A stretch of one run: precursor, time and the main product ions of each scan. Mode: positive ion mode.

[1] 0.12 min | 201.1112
101.083 (I=4)
111.078 (I=29)
129.072 (I=92)
141.128 (I=1)
147.118 (I=8)
153.134 (I=1)
155.069 (I=3)
156.984 (I=1)
159.189 (I=1)
165.170 (I=3)
169.058 (I=17)
171.050 (I=1)
173.071 (I=5)
183.093 (I=100)
187.044 (I=2)

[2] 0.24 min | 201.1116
101.092 (I=5)
111.106 (I=31)
129.094 (I=100)
147.074 (I=5)
153.120 (I=2)
154.987 (I=4)
157.014 (I=3)
159.026 (I=1)
165.173 (I=2)
169.011 (I=20)
173.040 (I=5)
183.098 (I=99)
187.084 (I=2)

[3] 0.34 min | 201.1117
101.135 (I=4)
111.118 (I=31)
129.101 (I=99)
147.069 (I=7)
153.101 (I=3)
155.107 (I=3)
157.090 (I=3)
159.142 (I=1)
165.076 (I=2)
169.003 (I=21)
170.966 (I=1)
173.062 (I=6)
183.090 (I=100)

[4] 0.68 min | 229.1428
101.124 (I=2)
111.118 (I=7)
129.104 (I=37)
141.152 (I=6)
147.080 (I=46)
183.023 (I=2)
193.161 (I=13)
196.992 (I=3)
201.080 (I=2)
211.148 (I=100)

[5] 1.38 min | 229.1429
111.078 (I=7)
129.102 (I=38)
141.126 (I=4)
147.089 (I=46)
183.061 (I=3)
185.073 (I=2)
193.132 (I=12)
197.089 (I=3)
201.040 (I=2)
211.140 (I=100)

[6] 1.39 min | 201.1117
111.068 (I=28)
129.098 (I=95)
145.115 (I=1)
147.150 (I=7)
153.129 (I=2)
154.981 (I=3)
157.038 (I=1)
165.153 (I=3)
169.002 (I=14)
173.127 (I=4)
183.063 (I=100)
187.062 (I=1)

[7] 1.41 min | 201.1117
101.103 (I=5)
111.104 (I=30)
129.066 (I=98)
147.078 (I=6)
155.015 (I=4)
156.966 (I=2)
159.100 (I=2)
165.090 (I=2)
168.998 (I=18)
171.004 (I=1)
173.131 (I=3)
183.109 (I=100)
184.051 (I=1)
186.986 (I=1)

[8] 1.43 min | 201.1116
111.066 (I=31)
129.050 (I=97)
145.159 (I=2)
147.074 (I=8)
153.081 (I=2)
155.000 (I=4)
157.084 (I=2)
165.161 (I=2)
168.989 (I=16)
173.127 (I=3)
183.085 (I=100)
186.971 (I=1)

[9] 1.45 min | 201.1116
101.053 (I=4)
111.088 (I=31)
129.060 (I=99)
141.147 (I=1)
147.045 (I=8)
153.091 (I=3)
155.045 (I=3)
156.971 (I=2)
159.187 (I=2)
165.095 (I=2)
168.974 (I=14)
173.088 (I=3)
183.079 (I=100)
187.102 (I=1)

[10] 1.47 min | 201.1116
101.111 (I=5)
111.080 (I=27)
129.063 (I=95)
141.120 (I=1)
145.121 (I=1)
147.063 (I=7)
153.124 (I=2)
155.000 (I=7)
156.865 (I=3)
158.042 (I=1)
159.052 (I=2)
165.142 (I=3)
168.990 (I=13)
171.088 (I=2)
173.044 (I=3)
183.112 (I=100)

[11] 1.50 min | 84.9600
54.981 (I=19)
57.018 (I=100)
67.095 (I=37)
73.021 (I=17)
76.069 (I=4)

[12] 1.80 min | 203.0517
80.964 (I=14)
83.018 (I=26)
116.985 (I=2)
129.159 (I=5)
135.035 (I=2)
142.983 (I=100)
159.087 (I=2)
164.938 (I=8)
167.035 (I=1)
171.179 (I=5)
175.020 (I=2)
185.033 (I=17)

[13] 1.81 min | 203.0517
81.013 (I=11)
83.091 (I=12)
113.059 (I=3)
143.036 (I=100)
157.964 (I=1)
159.026 (I=1)
167.163 (I=1)
175.133 (I=2)
185.135 (I=27)

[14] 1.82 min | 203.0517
83.059 (I=12)
143.081 (I=100)
157.169 (I=1)
185.054 (I=11)

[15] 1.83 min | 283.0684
140.950 (I=5)
153.008 (I=45)
157.126 (I=4)
165.078 (I=3)
201.195 (I=1)
207.016 (I=1)
214.809 (I=24)
217.065 (I=13)
218.090 (I=3)
219.169 (I=14)
220.184 (I=1)
222.945 (I=7)
224.912 (I=11)
237.160 (I=1)
239.100 (I=100)
240.070 (I=5)
244.913 (I=15)
246.899 (I=9)
251.218 (I=1)
265.305 (I=3)

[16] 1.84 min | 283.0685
141.012 (I=4)
152.940 (I=43)
153.940 (I=2)
157.137 (I=4)
163.003 (I=2)
164.986 (I=6)
182.122 (I=1)
201.247 (I=2)
207.094 (I=1)
214.926 (I=14)
217.099 (I=20)
219.186 (I=13)
220.169 (I=2)
222.913 (I=6)
224.980 (I=10)
236.968 (I=1)
239.068 (I=100)
240.185 (I=5)
244.889 (I=5)
247.063 (I=6)
251.125 (I=1)
265.284 (I=2)

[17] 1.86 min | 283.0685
141.159 (I=4)
152.981 (I=40)
157.176 (I=2)
164.962 (I=4)
214.905 (I=14)
217.100 (I=17)
218.222 (I=3)
219.141 (I=18)
220.236 (I=1)
223.088 (I=5)
224.984 (I=9)
237.131 (I=2)
239.115 (I=100)
240.109 (I=5)
244.869 (I=9)
246.983 (I=11)
253.112 (I=2)
265.308 (I=3)

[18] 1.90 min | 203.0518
83.056 (I=10)
143.097 (I=100)
174.009 (I=3)
175.086 (I=9)
185.015 (I=34)

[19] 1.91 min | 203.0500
83.010 (I=2)
113.101 (I=6)
141.176 (I=9)
143.026 (I=100)
158.196 (I=22)
160.205 (I=4)
173.155 (I=6)
175.037 (I=17)
185.159 (I=61)

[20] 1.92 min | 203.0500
112.152 (I=4)
115.078 (I=5)
116.045 (I=84)
121.110 (I=1)
128.163 (I=10)
133.158 (I=45)
138.121 (I=3)
143.046 (I=100)
158.103 (I=94)
159.140 (I=3)
172.128 (I=43)
175.053 (I=12)
185.098 (I=20)
187.964 (I=3)

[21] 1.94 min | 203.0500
70.072 (I=7)
72.062 (I=2)
83.070 (I=7)
89.069 (I=3)
116.104 (I=60)
126.040 (I=2)
133.176 (I=36)
143.103 (I=27)
150.167 (I=2)
160.076 (I=2)
172.122 (I=100)
174.035 (I=3)
175.116 (I=3)
185.155 (I=12)
186.167 (I=3)

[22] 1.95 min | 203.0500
83.083 (I=1)
112.097 (I=2)
113.138 (I=2)
115.120 (I=34)
133.158 (I=33)
141.148 (I=1)
143.055 (I=9)
157.195 (I=2)
158.158 (I=78)
159.151 (I=2)
172.124 (I=100)
185.139 (I=5)

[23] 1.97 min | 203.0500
63.018 (I=1)
70.077 (I=9)
88.112 (I=53)
112.149 (I=2)
116.097 (I=52)
119.094 (I=1)
143.104 (I=29)
158.129 (I=86)
159.141 (I=3)
172.158 (I=100)
173.061 (I=2)
175.135 (I=4)
185.117 (I=30)
186.143 (I=9)

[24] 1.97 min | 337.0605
132.062 (I=8)
138.106 (I=7)
146.121 (I=5)
160.093 (I=4)
175.065 (I=24)
178.012 (I=4)
203.102 (I=100)
204.033 (I=70)
213.085 (I=3)
217.087 (I=68)
221.099 (I=12)
233.095 (I=20)
235.133 (I=3)
247.126 (I=99)
261.103 (I=2)
275.139 (I=7)
277.119 (I=3)
278.254 (I=3)
279.130 (I=65)
291.088 (I=14)
293.146 (I=13)
319.141 (I=3)

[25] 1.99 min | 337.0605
132.075 (I=8)
138.113 (I=6)
146.055 (I=5)
160.121 (I=5)
175.096 (I=24)
178.066 (I=4)
203.101 (I=100)
204.052 (I=70)
205.058 (I=3)
213.195 (I=2)
217.115 (I=62)
221.094 (I=11)
233.118 (I=20)
235.151 (I=3)
247.150 (I=91)
248.128 (I=3)
275.164 (I=7)
277.145 (I=3)
279.140 (I=59)
291.139 (I=14)
293.180 (I=10)
319.185 (I=2)

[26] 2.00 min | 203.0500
83.022 (I=4)
98.912 (I=1)
114.924 (I=35)
116.043 (I=57)
126.157 (I=31)
127.138 (I=3)
133.092 (I=38)
141.174 (I=1)
143.105 (I=66)
146.990 (I=3)
158.168 (I=100)
159.202 (I=4)
172.126 (I=75)
175.038 (I=3)
185.113 (I=55)
186.140 (I=18)

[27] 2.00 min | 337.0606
132.041 (I=8)
138.062 (I=6)
146.052 (I=5)
160.056 (I=3)
175.050 (I=23)
178.044 (I=5)
203.059 (I=100)
204.000 (I=78)
205.021 (I=3)
213.028 (I=3)
217.083 (I=66)
218.090 (I=3)
221.083 (I=13)
233.086 (I=19)
247.100 (I=97)
248.091 (I=4)
275.132 (I=6)
277.138 (I=4)
279.122 (I=58)
291.099 (I=14)
293.130 (I=14)
319.123 (I=3)

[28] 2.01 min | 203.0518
72.082 (I=6)
81.001 (I=3)
83.020 (I=9)
114.108 (I=7)
115.120 (I=21)
125.159 (I=10)
129.020 (I=4)
143.085 (I=96)
144.979 (I=1)
158.126 (I=69)
159.047 (I=12)
160.022 (I=2)
172.103 (I=100)
173.117 (I=6)
174.990 (I=16)
185.099 (I=79)
186.091 (I=13)
187.974 (I=2)

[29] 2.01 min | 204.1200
60.082 (I=14)
85.045 (I=100)
144.161 (I=6)
145.026 (I=84)

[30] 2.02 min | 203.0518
83.084 (I=5)
99.028 (I=1)
103.128 (I=2)
113.147 (I=4)
115.158 (I=14)
125.153 (I=6)
137.011 (I=3)
141.045 (I=1)
143.095 (I=100)
158.160 (I=55)
159.122 (I=6)
160.050 (I=6)
167.166 (I=2)
172.080 (I=63)
175.131 (I=9)
184.101 (I=1)
185.207 (I=34)
186.200 (I=7)

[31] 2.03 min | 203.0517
80.982 (I=2)
83.073 (I=22)
116.132 (I=49)
126.147 (I=8)
129.059 (I=4)
133.131 (I=24)
143.142 (I=96)
145.979 (I=5)
147.159 (I=6)
159.015 (I=2)
160.083 (I=8)
172.067 (I=45)
173.057 (I=3)
185.039 (I=100)
185.961 (I=4)

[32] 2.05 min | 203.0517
81.001 (I=16)
83.032 (I=21)
88.880 (I=3)
100.128 (I=26)
112.102 (I=4)
116.091 (I=100)
126.163 (I=9)
133.165 (I=44)
140.095 (I=4)
143.104 (I=94)
147.854 (I=3)
158.152 (I=94)
172.121 (I=89)
175.016 (I=7)
185.111 (I=89)

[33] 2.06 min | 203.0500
70.075 (I=4)
125.147 (I=7)
126.126 (I=15)
130.081 (I=11)
132.159 (I=3)
133.142 (I=30)
138.962 (I=2)
143.107 (I=100)
158.153 (I=77)
164.954 (I=3)
172.165 (I=71)
185.138 (I=23)
186.072 (I=3)
188.018 (I=3)

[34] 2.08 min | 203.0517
70.097 (I=10)
71.071 (I=2)
129.082 (I=5)
131.130 (I=4)
143.042 (I=100)
145.153 (I=9)
158.204 (I=77)
159.123 (I=6)
165.172 (I=6)
168.152 (I=3)
175.129 (I=8)
177.078 (I=5)
185.122 (I=41)
186.043 (I=6)

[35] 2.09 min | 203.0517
81.079 (I=5)
83.073 (I=5)
86.022 (I=3)
116.136 (I=40)
125.139 (I=9)
126.142 (I=18)
139.038 (I=2)
143.006 (I=100)
145.140 (I=6)
158.140 (I=78)
161.185 (I=6)
172.140 (I=80)
174.981 (I=4)
183.133 (I=4)
185.174 (I=89)
186.241 (I=14)
186.989 (I=6)

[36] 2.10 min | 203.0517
81.018 (I=9)
83.080 (I=9)
104.110 (I=2)
112.065 (I=2)
113.092 (I=5)
114.066 (I=1)
115.107 (I=20)
125.101 (I=3)
126.150 (I=12)
130.163 (I=12)
133.145 (I=42)
143.090 (I=100)
145.919 (I=3)
158.198 (I=71)
160.135 (I=4)
172.086 (I=81)
173.188 (I=4)
175.136 (I=6)
185.122 (I=64)

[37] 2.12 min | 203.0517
60.091 (I=4)
83.070 (I=13)
88.959 (I=9)
113.072 (I=14)
126.154 (I=32)
128.009 (I=5)
135.051 (I=9)
143.063 (I=80)
145.174 (I=6)
146.062 (I=3)
158.134 (I=54)
160.138 (I=7)
172.159 (I=100)
175.165 (I=14)
185.176 (I=76)
186.186 (I=3)

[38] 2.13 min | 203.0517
83.115 (I=2)
100.122 (I=14)
111.064 (I=3)
113.148 (I=2)
115.154 (I=17)
126.126 (I=6)
133.947 (I=8)
143.008 (I=76)
150.080 (I=11)
158.196 (I=58)
159.179 (I=10)
160.061 (I=12)
171.070 (I=12)
172.158 (I=100)
175.066 (I=2)
185.112 (I=89)
186.031 (I=4)

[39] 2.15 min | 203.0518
83.109 (I=6)
113.100 (I=11)
116.121 (I=52)
125.168 (I=21)
126.090 (I=5)
128.962 (I=7)
130.151 (I=6)
137.016 (I=2)
143.098 (I=100)
158.115 (I=49)
159.193 (I=15)
161.195 (I=4)
165.059 (I=2)
167.109 (I=3)
171.077 (I=3)
172.145 (I=42)
175.124 (I=18)
184.199 (I=8)
185.093 (I=92)
186.092 (I=8)
188.065 (I=6)

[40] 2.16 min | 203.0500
70.019 (I=5)
83.022 (I=8)
85.057 (I=2)
90.067 (I=2)
96.981 (I=4)
113.068 (I=9)
115.038 (I=14)
126.042 (I=1)
133.145 (I=25)
143.079 (I=100)
146.090 (I=6)
158.071 (I=64)
159.159 (I=8)
161.122 (I=5)
172.147 (I=43)
175.174 (I=5)
185.132 (I=45)
186.158 (I=2)

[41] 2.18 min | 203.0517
82.976 (I=8)
100.118 (I=22)
116.151 (I=65)
125.079 (I=4)
129.108 (I=6)
130.100 (I=2)
141.135 (I=3)
143.024 (I=71)
144.125 (I=3)
146.088 (I=5)
157.162 (I=11)
158.149 (I=88)
160.159 (I=9)
172.151 (I=100)
175.045 (I=9)
185.112 (I=86)
186.049 (I=3)

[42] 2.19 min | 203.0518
97.068 (I=4)
100.107 (I=32)
108.998 (I=2)
116.139 (I=49)
118.058 (I=4)
133.156 (I=47)
143.077 (I=61)
144.105 (I=4)
146.115 (I=7)
158.150 (I=88)
160.195 (I=10)
172.175 (I=100)
174.994 (I=13)
185.144 (I=78)
186.054 (I=21)

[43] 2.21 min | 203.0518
83.055 (I=5)
100.111 (I=61)
107.146 (I=2)
115.141 (I=20)
130.107 (I=9)
133.175 (I=31)
138.076 (I=2)
140.094 (I=3)
143.078 (I=56)
158.043 (I=56)
159.041 (I=8)
159.983 (I=5)
172.178 (I=100)
174.116 (I=10)
175.159 (I=6)
185.070 (I=39)
186.077 (I=12)

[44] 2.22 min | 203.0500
68.963 (I=2)
82.940 (I=7)
88.967 (I=4)
113.141 (I=20)
116.152 (I=57)
125.141 (I=16)
128.901 (I=2)
133.065 (I=29)
143.097 (I=81)
160.112 (I=5)
165.028 (I=3)
172.114 (I=100)
175.092 (I=32)
188.123 (I=8)

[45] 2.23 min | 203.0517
81.112 (I=8)
83.090 (I=10)
95.044 (I=3)
116.150 (I=50)
130.033 (I=3)
132.076 (I=3)
133.080 (I=53)
143.064 (I=76)
144.152 (I=3)
158.181 (I=61)
159.153 (I=6)
160.158 (I=2)
161.178 (I=1)
171.108 (I=5)
172.203 (I=100)
175.081 (I=11)
185.097 (I=60)
186.054 (I=6)

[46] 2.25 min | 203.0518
80.948 (I=2)
90.092 (I=2)
125.063 (I=10)
126.137 (I=14)
129.106 (I=7)
132.166 (I=14)
133.134 (I=60)
140.183 (I=2)
143.013 (I=88)
145.942 (I=15)
150.096 (I=5)
158.165 (I=81)
159.161 (I=15)
164.925 (I=6)
167.090 (I=1)
172.202 (I=100)
175.035 (I=19)
185.150 (I=62)
188.161 (I=7)

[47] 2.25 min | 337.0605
132.034 (I=8)
138.099 (I=7)
146.051 (I=4)
160.018 (I=3)
175.067 (I=25)
178.018 (I=4)
189.043 (I=2)
203.075 (I=100)
204.024 (I=71)
213.072 (I=4)
217.089 (I=66)
221.065 (I=11)
233.065 (I=19)
235.086 (I=3)
247.103 (I=87)
275.107 (I=6)
277.084 (I=2)
278.129 (I=2)
279.127 (I=59)
291.121 (I=10)
293.153 (I=10)
319.125 (I=2)

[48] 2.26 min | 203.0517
63.047 (I=5)
81.093 (I=5)
86.116 (I=6)
89.041 (I=4)
100.125 (I=48)
115.151 (I=21)
118.120 (I=2)
125.113 (I=25)
126.147 (I=28)
133.087 (I=38)
143.149 (I=71)
146.007 (I=13)
157.127 (I=6)
158.171 (I=88)
160.157 (I=5)
167.086 (I=3)
171.132 (I=8)
172.080 (I=86)
175.121 (I=34)
175.966 (I=9)
185.103 (I=100)

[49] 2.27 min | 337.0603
132.038 (I=9)
138.086 (I=8)
146.058 (I=4)
160.086 (I=4)
175.079 (I=23)
178.142 (I=4)
189.166 (I=2)
203.101 (I=100)
204.028 (I=72)
213.158 (I=3)
217.100 (I=64)
221.107 (I=12)
233.112 (I=19)
235.120 (I=4)
247.123 (I=93)
261.079 (I=2)
275.146 (I=7)
277.090 (I=2)
279.158 (I=61)
291.122 (I=11)
293.161 (I=13)
319.149 (I=2)

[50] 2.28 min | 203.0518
88.099 (I=46)
111.146 (I=9)
114.010 (I=7)
125.155 (I=17)
127.147 (I=5)
129.115 (I=9)
133.170 (I=17)
141.136 (I=6)
143.062 (I=58)
145.047 (I=4)
150.073 (I=5)
158.186 (I=59)
159.014 (I=24)
160.151 (I=10)
161.060 (I=5)
171.112 (I=4)
172.160 (I=100)
173.048 (I=4)
175.138 (I=30)
183.155 (I=5)
185.056 (I=65)
186.236 (I=14)

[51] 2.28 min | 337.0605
132.070 (I=8)
138.121 (I=7)
146.162 (I=5)
160.078 (I=3)
175.102 (I=25)
178.152 (I=4)
189.149 (I=2)
203.085 (I=100)
204.031 (I=75)
213.115 (I=2)
217.088 (I=63)
221.126 (I=12)
233.089 (I=19)
235.122 (I=4)
247.134 (I=88)
275.166 (I=7)
277.126 (I=3)
278.141 (I=2)
279.159 (I=64)
291.133 (I=10)
293.185 (I=12)
319.192 (I=3)

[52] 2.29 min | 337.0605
132.008 (I=7)
138.069 (I=8)
146.106 (I=5)
160.070 (I=3)
175.070 (I=23)
178.037 (I=4)
189.078 (I=2)
203.087 (I=100)
204.011 (I=72)
213.040 (I=2)
217.059 (I=66)
221.084 (I=12)
233.061 (I=19)
235.085 (I=3)
247.076 (I=83)
275.146 (I=7)
277.060 (I=2)
278.148 (I=2)
279.126 (I=63)
291.120 (I=9)
293.130 (I=10)
319.032 (I=2)

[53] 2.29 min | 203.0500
88.057 (I=41)
90.003 (I=10)
105.110 (I=3)
111.005 (I=2)
116.157 (I=51)
118.157 (I=3)
133.089 (I=57)
143.007 (I=47)
144.020 (I=4)
146.061 (I=6)
150.116 (I=4)
153.147 (I=3)
154.097 (I=5)
157.116 (I=3)
158.137 (I=53)
159.167 (I=10)
160.086 (I=13)
170.846 (I=5)
172.131 (I=97)
175.093 (I=10)
185.145 (I=100)
186.138 (I=16)

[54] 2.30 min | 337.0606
132.011 (I=7)
138.070 (I=8)
146.068 (I=4)
160.046 (I=4)
175.048 (I=23)
177.927 (I=4)
189.033 (I=2)
203.042 (I=100)
204.002 (I=74)
213.123 (I=3)
217.034 (I=64)
221.045 (I=14)
233.058 (I=18)
235.136 (I=3)
247.105 (I=93)
275.072 (I=7)
277.093 (I=3)
278.137 (I=2)
279.109 (I=61)
291.077 (I=10)
293.124 (I=11)
319.144 (I=3)

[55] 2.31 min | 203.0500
70.073 (I=6)
83.113 (I=7)
93.096 (I=4)
118.070 (I=5)
125.166 (I=26)
127.048 (I=3)
129.037 (I=2)
132.125 (I=6)
133.169 (I=33)
143.144 (I=64)
144.045 (I=10)
146.008 (I=9)
147.135 (I=12)
149.191 (I=2)
158.195 (I=45)
159.083 (I=10)
161.149 (I=6)
172.151 (I=39)
173.132 (I=4)
175.129 (I=19)
185.124 (I=100)
188.106 (I=7)

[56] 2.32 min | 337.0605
132.009 (I=7)
138.077 (I=9)
146.052 (I=5)
160.099 (I=4)
175.070 (I=24)
178.061 (I=4)
189.069 (I=2)
203.088 (I=100)
204.030 (I=71)
217.068 (I=65)
221.073 (I=12)
233.048 (I=21)
235.116 (I=3)
247.087 (I=93)
261.166 (I=2)
275.102 (I=8)
277.105 (I=2)
278.144 (I=2)
279.119 (I=62)
291.104 (I=11)
293.113 (I=12)
319.182 (I=3)

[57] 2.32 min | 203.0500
107.113 (I=5)
114.122 (I=12)
116.100 (I=81)
118.102 (I=5)
123.069 (I=10)
126.157 (I=24)
128.167 (I=7)
133.168 (I=51)
141.131 (I=6)
143.079 (I=46)
144.106 (I=7)
147.131 (I=8)
158.099 (I=100)
160.054 (I=17)
161.033 (I=10)
167.173 (I=13)
171.192 (I=8)
172.139 (I=97)
175.110 (I=62)
184.169 (I=7)
185.143 (I=56)
186.016 (I=12)

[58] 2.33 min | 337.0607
132.061 (I=7)
138.114 (I=8)
146.081 (I=5)
160.169 (I=4)
175.091 (I=25)
178.067 (I=4)
203.099 (I=100)
204.035 (I=75)
213.096 (I=3)
217.079 (I=66)
221.108 (I=12)
233.107 (I=21)
235.130 (I=3)
247.117 (I=91)
275.124 (I=7)
277.106 (I=2)
278.118 (I=2)
279.123 (I=65)
279.735 (I=3)
291.127 (I=10)
293.153 (I=11)
319.266 (I=3)

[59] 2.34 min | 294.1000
132.108 (I=18)
133.129 (I=10)
160.088 (I=100)
161.080 (I=73)
247.131 (I=6)
248.147 (I=10)

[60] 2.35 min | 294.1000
132.105 (I=20)
133.085 (I=12)
160.089 (I=100)
161.065 (I=85)
247.154 (I=6)
248.137 (I=13)

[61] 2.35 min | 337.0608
132.047 (I=8)
138.109 (I=8)
146.054 (I=5)
160.084 (I=4)
175.087 (I=24)
178.039 (I=5)
203.087 (I=100)
204.028 (I=72)
213.087 (I=2)
217.094 (I=63)
221.110 (I=12)
233.090 (I=19)
235.115 (I=3)
247.115 (I=92)
261.170 (I=2)
275.144 (I=7)
277.182 (I=2)
278.164 (I=2)
279.128 (I=64)
291.091 (I=9)
293.148 (I=12)
319.107 (I=3)

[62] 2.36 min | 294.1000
132.053 (I=18)
133.072 (I=6)
160.033 (I=100)
161.036 (I=55)
247.115 (I=7)
248.125 (I=9)

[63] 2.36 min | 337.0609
132.076 (I=8)
138.103 (I=8)
146.052 (I=5)
160.068 (I=4)
175.084 (I=24)
178.022 (I=4)
189.111 (I=2)
203.078 (I=100)
204.020 (I=71)
213.086 (I=3)
217.108 (I=67)
221.113 (I=11)
233.100 (I=22)
235.101 (I=4)
247.134 (I=89)
261.100 (I=2)
275.113 (I=7)
277.075 (I=3)
279.133 (I=65)
291.102 (I=12)
293.145 (I=12)
319.095 (I=3)

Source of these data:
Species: Homo sapiens
Acquired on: LTQ Orbitrap Velos (Thermo Scientific)
Material: maternal plasma
Title: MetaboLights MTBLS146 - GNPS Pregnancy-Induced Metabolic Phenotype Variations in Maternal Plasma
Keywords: Homo sapiens
